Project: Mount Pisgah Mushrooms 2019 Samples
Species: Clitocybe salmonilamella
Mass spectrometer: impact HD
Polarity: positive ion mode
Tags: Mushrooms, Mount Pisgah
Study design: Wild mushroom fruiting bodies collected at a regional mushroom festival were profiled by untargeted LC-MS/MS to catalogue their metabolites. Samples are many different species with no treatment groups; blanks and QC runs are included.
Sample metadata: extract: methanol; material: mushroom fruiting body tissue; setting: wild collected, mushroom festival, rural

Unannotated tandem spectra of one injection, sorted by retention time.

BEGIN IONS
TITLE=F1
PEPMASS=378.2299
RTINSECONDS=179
120.0531 999
86.0645 415
176.0853 318
185.1445 198
161.0840 196
229.1371 125
221.1106 91
72.0472 90
162.0898 80
233.1346 79
132.0752 75
186.0705 74
362.2097 73
121.0566 68
166.0627 66
136.0477 59
70.0308 58
263.1221 58
END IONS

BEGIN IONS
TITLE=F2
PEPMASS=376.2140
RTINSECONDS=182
120.0531 999
86.0646 527
185.1431 375
229.1369 210
263.1235 202
161.0834 185
170.0372 155
72.0469 145
132.0551 134
279.1567 110
166.0628 101
213.1398 101
198.1662 96
362.2108 87
233.1470 86
219.1313 86
70.0311 80
162.0905 80
END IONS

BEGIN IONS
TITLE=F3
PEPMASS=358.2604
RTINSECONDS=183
86.0647 999
199.1603 330
245.1698 108
161.0838 65
87.0677 65
315.1220 52
132.0757 46
187.0991 38
200.1665 35
227.1581 31
325.1485 31
174.0938 27
209.0897 27
142.0981 26
84.0495 26
117.0394 25
200.1128 25
95.0560 24
END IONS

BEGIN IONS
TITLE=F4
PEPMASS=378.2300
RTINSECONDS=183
120.0530 999
185.1436 881
86.0645 851
229.1376 314
166.0636 287
72.0473 268
262.1649 242
159.0680 234
161.0823 206
220.1146 202
70.0312 193
307.1613 134
263.1223 133
160.0719 115
130.0370 109
132.0538 107
230.1403 102
135.0540 100
END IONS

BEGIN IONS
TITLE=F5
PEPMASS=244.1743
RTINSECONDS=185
198.1654 999
130.0962 274
180.1535 249
199.1692 105
95.0551 89
142.0973 88
172.0651 66
86.0641 64
170.1685 57
178.1388 54
198.0464 48
216.0602 46
69.0354 41
84.0488 40
124.0848 35
70.0318 34
181.1566 33
108.0508 33
END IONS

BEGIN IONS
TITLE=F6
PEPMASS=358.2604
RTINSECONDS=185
198.1287 999
86.0646 988
244.1372 652
199.1611 504
202.0875 374
245.0555 291
180.1151 263
227.0467 248
197.1080 224
185.0761 212
91.0219 204
184.0722 202
161.0860 195
125.0695 184
120.0538 167
187.1003 166
127.0081 164
109.0716 152
END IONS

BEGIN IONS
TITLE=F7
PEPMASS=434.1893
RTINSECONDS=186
159.0604 999
161.9989 286
179.0268 253
287.1291 244
127.0854 178
202.1061 174
160.0638 110
233.0416 89
359.1537 89
75.9884 77
142.0067 59
161.0567 50
115.9888 46
143.9855 46
130.0239 45
288.1304 45
99.0508 44
84.0121 42
END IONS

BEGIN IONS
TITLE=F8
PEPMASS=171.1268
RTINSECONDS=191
72.0102 999
83.0536 396
171.1264 339
89.0405 316
81.0358 129
95.0564 90
107.0573 62
83.0167 60
109.0711 58
115.0268 57
129.0447 57
169.0560 57
90.0475 53
80.9605 53
105.0410 52
84.9294 47
168.0458 43
95.0210 39
END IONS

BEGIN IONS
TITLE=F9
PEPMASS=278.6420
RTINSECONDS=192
127.0056 999
186.0851 687
230.0776 370
185.0769 236
171.0004 175
261.1296 130
229.0688 93
187.0888 87
190.0370 82
151.0881 81
133.0764 79
175.0896 78
145.0745 76
165.0247 76
273.1300 71
193.1049 69
262.1321 69
170.1068 68
END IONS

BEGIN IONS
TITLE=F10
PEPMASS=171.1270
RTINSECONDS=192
72.0108 999
89.0396 208
83.0526 201
171.1272 162
END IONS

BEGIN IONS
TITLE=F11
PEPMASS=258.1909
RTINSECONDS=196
88.0079 999
205.1024 260
177.1070 183
187.0907 151
98.0659 149
127.0070 117
135.0902 111
111.0146 105
196.1513 104
212.1835 82
159.0940 80
145.0775 77
131.0594 68
169.0783 68
116.0780 67
195.1180 66
147.0902 63
121.0395 58
END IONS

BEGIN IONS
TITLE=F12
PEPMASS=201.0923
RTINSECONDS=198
95.0550 999
109.0722 314
93.0390 285
91.0230 279
67.0199 155
137.0704 115
119.0586 110
81.0378 94
71.0157 74
95.0185 65
79.0211 42
185.0979 42
96.0585 38
184.0904 36
77.0053 35
105.0391 28
105.0156 28
130.0965 26
END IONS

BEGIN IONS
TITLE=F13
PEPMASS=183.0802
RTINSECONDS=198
95.0548 999
91.0232 874
93.0386 390
119.0582 342
67.0196 274
137.0705 246
109.0721 211
81.0375 196
147.0556 189
95.0186 163
79.0216 158
117.0420 128
105.0416 115
77.0052 100
105.0148 88
71.0141 67
165.0691 67
123.0534 53
END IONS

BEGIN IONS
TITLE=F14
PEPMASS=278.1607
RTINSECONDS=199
232.1522 999
120.0530 374
214.1404 312
119.0453 291
130.0388 152
233.1557 132
103.0246 84
144.0556 66
118.0378 64
105.0402 55
204.1548 51
132.0548 46
215.1436 44
158.0726 35
117.0413 30
121.0564 30
91.0231 30
145.0634 28
END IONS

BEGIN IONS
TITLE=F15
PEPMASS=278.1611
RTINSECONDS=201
232.1520 999
120.0534 503
119.0460 358
214.1416 352
127.0051 307
105.0406 237
91.0229 161
186.0836 152
133.0747 143
144.0561 139
130.0383 122
136.0502 119
264.0508 106
233.1577 103
93.0384 97
131.0562 94
149.0715 92
132.0563 89
END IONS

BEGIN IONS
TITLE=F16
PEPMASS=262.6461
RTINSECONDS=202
127.0057 999
186.0853 550
230.0788 201
185.0763 148
81.0358 85
93.0403 82
95.0556 79
170.9998 79
105.0406 77
133.0760 71
109.0716 66
129.0029 65
120.0527 64
151.0880 55
97.0723 49
128.0094 47
107.0567 47
147.0919 47
END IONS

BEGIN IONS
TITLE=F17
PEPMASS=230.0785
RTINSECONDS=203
127.0059 999
165.0681 617
108.9996 560
96.9984 391
147.0560 315
119.0583 287
175.0530 152
91.0226 136
133.0386 116
107.0209 109
129.0430 107
166.0717 88
99.9907 81
105.0424 80
186.0838 75
121.0353 70
81.0009 67
131.0230 67
END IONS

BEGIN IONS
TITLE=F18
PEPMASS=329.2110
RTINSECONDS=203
161.0844 999
162.0910 347
284.2078 125
252.1804 113
329.2102 91
163.0984 85
285.1467 74
259.0707 67
164.1073 60
314.1859 47
241.0580 47
277.0811 45
285.2130 37
147.0647 29
119.0582 29
105.0410 28
282.0880 26
93.0387 25
END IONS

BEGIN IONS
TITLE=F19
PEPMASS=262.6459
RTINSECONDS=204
127.0056 999
186.0851 480
230.0782 146
167.0857 101
128.0085 75
133.0743 74
95.0544 68
171.0012 68
185.0779 62
107.0574 59
119.0591 55
81.0378 53
91.0229 51
139.0862 50
121.0744 50
260.1865 49
151.0880 48
93.0395 42
END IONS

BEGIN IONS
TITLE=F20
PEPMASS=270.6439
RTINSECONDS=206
127.0057 999
186.0848 656
230.0782 354
171.0000 272
151.0877 200
185.0773 160
152.9870 82
187.0874 75
128.0084 71
93.0389 68
177.1060 64
95.0549 63
133.0749 62
165.1031 59
249.1256 58
125.9975 57
105.0407 55
170.1058 54
END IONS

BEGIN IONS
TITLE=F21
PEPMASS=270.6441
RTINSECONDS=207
127.0058 999
186.0847 702
185.0776 334
171.0004 325
268.2122 308
230.0784 301
151.0875 127
250.2014 116
165.1040 87
152.9875 86
125.9968 85
177.1050 74
93.0384 73
187.0858 70
170.0533 69
261.1250 63
133.0740 62
249.1248 60
END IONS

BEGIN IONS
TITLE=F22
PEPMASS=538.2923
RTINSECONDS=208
437.2408 999
496.3158 754
494.3010 745
417.2133 358
127.0056 305
438.2444 250
495.3041 234
145.0187 205
497.3184 166
435.2250 137
185.0769 135
419.2274 133
418.2177 97
293.1977 78
536.3038 60
478.3050 57
453.2382 56
492.2840 54
END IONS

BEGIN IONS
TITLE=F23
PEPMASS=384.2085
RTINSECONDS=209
384.2085 999
284.1508 534
266.1390 134
285.1547 100
366.1967 87
168.0576 57
382.1929 43
267.1427 37
382.3240 26
238.1404 26
103.0250 23
139.0858 19
367.1986 19
382.2439 18
133.0751 17
218.1348 17
182.0762 17
162.0461 17
END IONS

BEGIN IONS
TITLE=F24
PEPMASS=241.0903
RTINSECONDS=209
124.9958 999
108.9994 944
165.0679 839
96.9982 660
119.0584 630
147.0566 382
91.0238 380
149.0718 351
93.0383 325
131.0583 272
175.0530 254
129.0431 217
107.0195 209
95.0553 204
137.0707 192
170.0758 169
105.0412 161
149.0351 144
END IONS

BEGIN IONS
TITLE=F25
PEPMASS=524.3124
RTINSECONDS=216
421.2455 999
480.3207 816
403.2335 368
422.2483 322
481.3244 278
127.0058 223
209.0916 206
423.2560 137
482.3236 106
404.2368 90
185.0780 87
145.0180 79
385.2233 62
263.1056 60
277.2003 53
281.1170 51
186.0850 48
405.2384 42
END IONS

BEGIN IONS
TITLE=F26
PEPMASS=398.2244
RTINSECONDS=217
398.2247 999
284.1519 473
112.0472 150
266.1388 122
196.1503 121
285.1555 113
396.2083 75
380.2141 74
378.1974 49
168.0595 43
396.2626 40
380.2709 33
267.1395 33
155.0828 27
381.2184 27
98.0666 26
173.0950 23
238.1431 21
END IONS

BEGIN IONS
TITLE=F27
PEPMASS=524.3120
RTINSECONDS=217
421.2454 999
480.3206 628
185.0773 502
423.2654 305
422.2489 290
403.2330 251
127.0055 236
481.3240 214
186.0847 181
424.2688 146
281.1190 107
521.2426 105
145.0179 97
404.2379 96
521.3154 90
263.1049 90
347.1738 74
419.2277 68
END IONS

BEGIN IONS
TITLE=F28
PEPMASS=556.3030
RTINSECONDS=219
198.1038 999
154.1098 510
512.3458 498
510.3318 378
451.2554 347
185.0770 317
424.2274 246
127.0057 204
371.2609 182
513.3486 181
426.2427 169
293.1974 166
556.3020 156
186.0838 133
95.0295 128
430.3347 111
478.3044 109
452.2584 104
END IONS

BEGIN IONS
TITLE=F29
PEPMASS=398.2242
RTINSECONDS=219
398.2247 999
284.1511 238
380.2140 74
266.1393 65
285.1556 53
112.0479 28
381.2185 27
168.0583 18
238.1414 18
396.2614 17
267.1421 15
396.2060 14
196.1489 14
282.1386 13
212.1463 10
182.0752 8
130.0413 8
220.0080 8
END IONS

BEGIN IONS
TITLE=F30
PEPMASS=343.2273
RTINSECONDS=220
161.0842 999
162.0910 365
343.2274 131
163.0982 106
164.1075 87
299.1627 59
328.2042 53
149.0817 44
134.0703 36
109.0721 32
107.0558 31
93.0387 30
147.0665 26
105.0411 22
148.0761 20
END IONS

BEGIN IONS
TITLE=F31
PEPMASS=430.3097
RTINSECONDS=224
118.0583 999
185.0390 497
198.1648 419
184.1484 108
116.0424 104
119.0602 100
72.0470 97
397.1210 89
428.2526 70
428.2921 70
199.1691 64
293.2010 63
184.0521 62
186.0421 61
95.0547 60
277.2028 57
136.0369 57
320.1765 55
END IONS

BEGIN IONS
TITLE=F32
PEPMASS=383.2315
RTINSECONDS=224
383.2315 999
381.2150 894
168.1525 513
182.1327 303
271.1882 259
225.1795 156
127.0059 135
112.0830 114
183.1360 97
95.0546 86
81.0382 84
133.0748 84
145.0753 81
109.0711 81
105.0421 81
163.0873 80
169.1557 76
381.2739 72
END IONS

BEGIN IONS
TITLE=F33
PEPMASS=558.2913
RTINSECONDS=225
426.2439 999
408.2325 395
427.2472 300
409.2356 112
452.2620 52
558.2912 49
428.2524 47
198.1035 43
512.3147 38
511.3342 27
380.2365 25
453.2548 20
END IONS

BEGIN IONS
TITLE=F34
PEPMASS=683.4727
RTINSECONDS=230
353.2205 999
354.2239 215
351.2048 114
355.2266 26
352.2075 25
369.1865 22
END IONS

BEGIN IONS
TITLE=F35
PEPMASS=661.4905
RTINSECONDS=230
155.0829 999
173.0954 659
277.2022 558
295.2136 379
195.1181 350
109.0724 160
213.1302 144
149.1082 127
278.2052 120
156.0867 105
296.2171 82
171.0797 80
353.2210 76
174.0992 67
151.0876 63
189.0928 56
177.1061 52
259.1905 51
END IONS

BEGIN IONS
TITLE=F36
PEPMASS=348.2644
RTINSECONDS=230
155.0831 999
109.0725 840
173.0951 321
125.0691 243
277.2021 216
247.0691 178
81.0372 171
229.0586 167
97.0707 156
107.0565 148
119.0575 127
95.0546 126
93.0387 116
137.0700 115
171.0799 113
151.0873 108
133.0751 106
149.1070 99
END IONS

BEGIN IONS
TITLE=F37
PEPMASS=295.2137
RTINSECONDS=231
93.0393 999
133.0753 934
95.0183 905
107.0571 882
91.0233 842
95.0549 840
109.0723 800
145.0769 691
131.0588 669
151.0884 640
105.0405 608
119.0576 604
147.0926 589
81.0376 584
149.0708 563
121.0737 557
161.1095 456
137.0706 431
END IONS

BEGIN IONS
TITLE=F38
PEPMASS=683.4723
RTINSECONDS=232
351.2040 999
353.2193 446
352.2075 415
347.1744 320
349.1884 275
361.1892 217
367.2013 105
354.2231 81
423.2651 70
289.1666 66
350.1907 61
365.1843 60
348.1769 60
338.1850 56
339.2029 54
377.1867 41
363.2049 41
355.2401 39
END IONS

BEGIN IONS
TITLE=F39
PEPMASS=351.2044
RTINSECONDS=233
351.2049 999
349.1877 527
105.0400 57
147.0914 52
133.0747 52
119.0574 43
145.0770 39
91.0217 36
287.1040 35
290.1966 34
107.0567 33
284.1547 32
81.0366 31
120.0560 29
263.1990 27
107.0190 27
109.0707 26
131.0577 25
END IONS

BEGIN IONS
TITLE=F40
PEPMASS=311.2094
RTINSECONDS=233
119.0580 999
81.0372 952
133.0758 847
107.0567 752
200.1439 724
95.0559 719
214.1609 713
105.0408 665
91.0235 647
154.1350 603
145.0765 574
117.0419 548
93.0387 541
109.0716 527
121.0731 512
121.0362 483
161.0724 483
159.0929 465
END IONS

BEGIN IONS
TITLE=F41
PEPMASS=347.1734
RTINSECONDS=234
232.0946 999
347.1725 595
234.1317 340
248.1484 285
233.0999 233
131.0588 224
95.0552 218
202.1392 212
159.0937 202
93.0384 193
329.1644 190
109.0723 183
121.0731 172
133.0747 168
119.0584 166
147.0922 158
188.1247 151
149.1085 150
END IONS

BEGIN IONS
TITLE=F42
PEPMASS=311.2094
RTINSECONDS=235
147.0923 999
119.0578 772
81.0372 731
93.0390 723
107.0571 669
105.0406 654
95.0553 623
121.0735 620
91.0236 594
142.1343 590
133.0750 575
79.0208 540
131.0592 539
145.0768 533
135.0901 524
109.0723 523
159.0935 519
275.1853 486
END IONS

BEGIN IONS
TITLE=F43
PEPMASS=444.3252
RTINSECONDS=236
118.0584 999
86.0645 502
132.0755 390
441.2754 320
442.2762 233
119.0588 215
152.0328 210
116.0415 155
139.0871 116
272.2080 109
277.2022 107
136.0361 106
293.1975 105
158.0935 101
105.0406 97
121.0740 95
444.3224 90
95.0558 88
END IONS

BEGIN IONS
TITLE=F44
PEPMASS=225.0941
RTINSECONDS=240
108.9995 999
165.0683 935
119.0575 739
96.9981 614
147.0569 599
91.0234 525
129.0430 289
105.0410 266
103.0249 235
110.0044 190
117.0419 190
201.0580 186
95.0194 183
81.0379 179
81.0001 170
175.0530 165
131.0550 159
132.0312 158
END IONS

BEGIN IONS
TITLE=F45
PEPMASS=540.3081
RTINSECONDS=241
198.1040 999
154.1102 483
373.2758 309
95.0299 233
432.3526 115
199.1070 104
374.2803 89
139.0250 67
155.1128 54
433.3556 38
540.3093 34
END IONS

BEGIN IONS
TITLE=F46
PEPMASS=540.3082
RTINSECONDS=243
198.1040 999
154.1101 574
373.2758 334
95.0299 259
199.1069 124
432.3512 115
374.2795 88
139.0250 73
155.1135 56
540.3106 54
433.3551 36
387.1970 25
355.2641 24
END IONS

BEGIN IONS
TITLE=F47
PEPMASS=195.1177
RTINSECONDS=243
105.0409 999
91.0235 823
81.0377 658
79.0218 525
93.0390 439
107.0552 337
105.0171 322
103.0256 264
133.0734 248
117.0423 223
131.0599 215
77.0062 203
97.0359 189
95.0548 181
135.0901 144
165.0504 141
107.0196 135
108.9994 135
END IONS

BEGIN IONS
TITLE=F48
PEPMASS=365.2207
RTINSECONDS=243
365.2203 999
363.2028 147
277.2149 91
127.0058 83
230.1110 82
363.1725 72
159.0934 65
189.0709 63
271.1594 62
275.1887 58
121.0374 57
145.0752 56
121.0733 52
304.1761 52
95.0549 51
149.0689 49
161.0724 48
269.1414 48
END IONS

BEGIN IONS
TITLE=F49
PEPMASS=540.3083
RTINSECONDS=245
154.1101 999
198.1039 998
95.0297 317
540.3076 229
199.1072 124
496.3166 115
155.1129 94
139.0249 64
373.2768 48
497.3200 41
200.0657 39
184.0524 25
96.0324 24
111.0269 21
END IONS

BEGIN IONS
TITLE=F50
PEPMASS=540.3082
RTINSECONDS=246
198.1040 999
184.0525 936
154.1102 618
373.2767 287
95.0298 253
185.0555 230
432.3528 109
374.2785 99
540.3088 94
199.1073 93
186.0574 65
155.1140 60
139.0245 53
86.0651 44
124.9731 38
433.3576 32
496.3160 30
538.3188 29
END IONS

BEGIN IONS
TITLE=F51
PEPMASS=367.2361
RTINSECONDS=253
367.2359 999
365.2212 157
349.2253 15
95.0559 14
157.0772 12
161.0724 12
189.0739 11
335.2087 10
105.0424 10
249.1273 9
365.1529 8
185.0761 8
229.0572 8
167.0834 8
135.0913 8
91.0236 8
195.0785 7
201.1074 7
END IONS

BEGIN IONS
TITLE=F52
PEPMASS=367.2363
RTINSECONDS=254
367.2359 999
365.2209 279
159.0551 26
289.1662 22
233.1017 18
189.0690 17
81.0372 16
201.1071 15
240.1599 14
121.0730 14
335.2063 12
365.1523 12
163.0870 12
109.0731 12
107.0579 12
337.2244 12
229.0565 11
184.0523 11
END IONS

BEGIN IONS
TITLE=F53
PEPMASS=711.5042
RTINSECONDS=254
367.2363 999
368.2397 236
365.2212 188
147.0192 88
381.2159 49
366.2244 48
369.2426 34
383.2297 25
401.2134 23
END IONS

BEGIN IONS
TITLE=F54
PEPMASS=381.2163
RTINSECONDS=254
381.2159 999
379.2003 189
365.2190 95
229.0589 79
267.1048 69
333.1933 53
333.1636 51
363.2065 46
247.0704 46
351.1737 43
145.0764 39
331.1753 39
273.2061 36
211.0457 35
349.1868 34
133.0729 32
121.0359 31
195.0790 30
END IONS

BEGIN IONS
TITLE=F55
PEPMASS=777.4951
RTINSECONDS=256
335.2471 999
261.2063 667
381.2156 276
243.1940 226
336.2504 208
172.9987 173
383.2325 153
415.2167 137
379.2003 132
262.2095 127
277.2011 99
154.9869 86
377.1853 70
231.0487 67
98.9537 66
163.1256 65
367.2368 65
149.1075 60
END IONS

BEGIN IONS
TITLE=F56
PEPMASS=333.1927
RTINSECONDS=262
333.1921 999
278.2057 37
133.0744 36
119.0578 33
91.0232 33
93.0393 31
159.0938 30
331.1608 28
161.1103 25
135.0914 23
95.0547 23
109.0721 23
98.9527 23
145.0762 22
105.0409 22
67.0192 22
121.0730 21
315.1830 20
END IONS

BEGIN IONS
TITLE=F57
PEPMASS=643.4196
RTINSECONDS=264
333.1931 999
329.1615 394
335.2078 391
334.1958 210
330.1653 176
331.1760 135
336.2122 58
347.1721 44
332.1801 23
277.2011 20
END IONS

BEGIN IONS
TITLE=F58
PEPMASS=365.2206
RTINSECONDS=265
365.2200 999
363.2053 201
250.1276 40
109.0734 22
247.0702 21
81.0371 21
120.0531 20
320.2095 19
119.0580 19
135.0924 19
265.1268 19
227.0402 18
105.0394 18
111.0522 17
107.0579 17
95.0550 17
347.2132 16
164.0883 16
END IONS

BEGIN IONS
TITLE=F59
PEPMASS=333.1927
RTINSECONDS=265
333.1925 999
93.0392 110
133.0760 110
331.1795 86
105.0422 83
119.0570 77
271.1899 71
165.0666 68
95.0550 67
109.0712 64
125.0678 63
129.0432 60
107.0567 59
161.1096 58
171.0947 58
145.0765 54
147.0914 51
79.0223 50
END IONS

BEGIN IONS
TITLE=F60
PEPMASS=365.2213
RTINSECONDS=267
365.2211 999
363.2051 684
351.1706 46
159.0923 45
91.0231 44
131.0596 44
147.0929 40
261.1357 40
211.1297 37
150.1077 37
149.1084 35
107.0570 35
95.0557 35
303.1827 33
93.0401 33
227.0646 32
135.0534 32
83.0170 31
END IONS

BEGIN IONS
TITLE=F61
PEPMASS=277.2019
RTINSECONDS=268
277.2024 999
107.0566 924
105.0413 921
93.0388 885
133.0750 721
119.0590 646
91.0238 602
147.0926 523
145.0771 518
81.0382 514
117.0427 508
131.0598 506
95.0545 498
121.0744 459
79.0219 422
135.0902 378
163.0891 301
275.1887 291
END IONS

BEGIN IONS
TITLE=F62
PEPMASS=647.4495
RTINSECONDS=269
333.1930 999
335.2081 531
334.1963 377
336.2119 103
END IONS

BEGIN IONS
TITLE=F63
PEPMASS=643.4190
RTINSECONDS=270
333.1930 999
334.1964 191
335.2072 103
293.1979 48
END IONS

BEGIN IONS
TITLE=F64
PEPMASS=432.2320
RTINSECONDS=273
119.0579 999
135.0547 667
107.0564 286
120.0609 100
136.0590 90
129.0282 51
91.0234 45
133.0384 36
111.0150 35
147.0396 32
105.0413 31
108.0598 26
176.1231 22
95.0544 21
END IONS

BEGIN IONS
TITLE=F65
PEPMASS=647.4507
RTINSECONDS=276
335.2088 999
331.1774 239
336.2122 226
337.2232 167
332.1808 131
333.1889 38
338.2274 29
END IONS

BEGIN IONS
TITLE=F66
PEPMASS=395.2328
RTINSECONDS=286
395.2337 999
393.2526 519
281.1200 62
322.2250 50
363.2039 42
349.1565 37
147.0907 32
347.2106 29
367.1635 28
145.0770 24
119.0572 23
263.2008 23
379.2314 23
197.1130 21
183.0975 21
377.2153 21
81.0380 20
149.1084 20
END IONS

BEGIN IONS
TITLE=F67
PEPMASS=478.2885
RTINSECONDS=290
337.2628 999
313.2048 753
314.2076 340
263.1971 302
187.0538 258
281.2083 250
211.0499 230
338.2672 227
81.0379 213
359.2141 210
133.0748 172
306.2662 155
105.0398 149
147.0938 149
196.0533 144
121.0741 142
342.2165 138
107.0573 137
END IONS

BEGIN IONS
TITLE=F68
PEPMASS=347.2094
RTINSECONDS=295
347.2089 999
184.0727 22
278.2066 16
95.0543 16
109.0723 15
161.1095 15
107.0568 15
119.0570 14
93.0379 14
83.0535 13
147.0910 12
331.1445 12
251.2205 12
200.0877 11
121.0756 11
111.0521 11
277.2027 11
137.0683 10
END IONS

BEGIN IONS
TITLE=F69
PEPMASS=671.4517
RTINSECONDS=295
347.2097 999
348.2131 218
349.2238 158
365.2214 39
350.2268 29
END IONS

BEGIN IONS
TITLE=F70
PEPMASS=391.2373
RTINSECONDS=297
391.2357 999
246.1246 467
247.1327 397
231.0994 338
209.1147 337
221.1146 335
233.1140 266
157.0797 254
249.1489 224
93.0382 221
373.2774 215
389.2764 213
305.1226 213
248.1378 206
195.0955 194
133.0750 187
109.0730 184
197.1104 183
END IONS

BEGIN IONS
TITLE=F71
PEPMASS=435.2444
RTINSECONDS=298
337.2628 999
338.2664 252
98.9541 191
95.0550 144
154.9865 140
263.2217 116
109.0724 110
81.0374 86
172.9991 72
133.0747 62
123.0896 57
245.2101 56
121.0740 55
135.0907 49
161.1097 48
93.0392 45
107.0565 44
147.0925 42
END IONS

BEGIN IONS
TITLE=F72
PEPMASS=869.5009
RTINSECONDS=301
337.2635 999
263.2224 531
154.9867 428
338.2668 232
245.2104 170
417.2331 133
172.9990 118
264.2256 118
98.9541 59
418.2360 35
246.2139 34
95.0550 29
339.2699 29
151.1241 28
109.0721 27
163.1251 27
137.1071 26
123.0899 25
END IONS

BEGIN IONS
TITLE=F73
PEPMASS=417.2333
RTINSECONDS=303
154.9864 999
98.9545 460
95.0546 262
109.0736 199
263.2204 182
133.0746 153
81.0374 138
105.0411 133
161.1087 122
121.0735 108
149.1078 108
135.0907 98
245.2105 96
175.1264 95
119.0591 95
93.0390 88
123.0900 86
163.1254 81
END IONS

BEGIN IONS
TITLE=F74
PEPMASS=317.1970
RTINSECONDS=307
317.1964 999
131.0583 184
149.0737 161
145.0751 152
147.0936 144
93.0383 143
143.0608 137
213.1093 130
185.1122 117
157.0786 114
105.0402 113
171.0579 113
159.0930 112
135.0894 109
147.0562 108
123.0536 108
95.0545 105
107.0548 104
END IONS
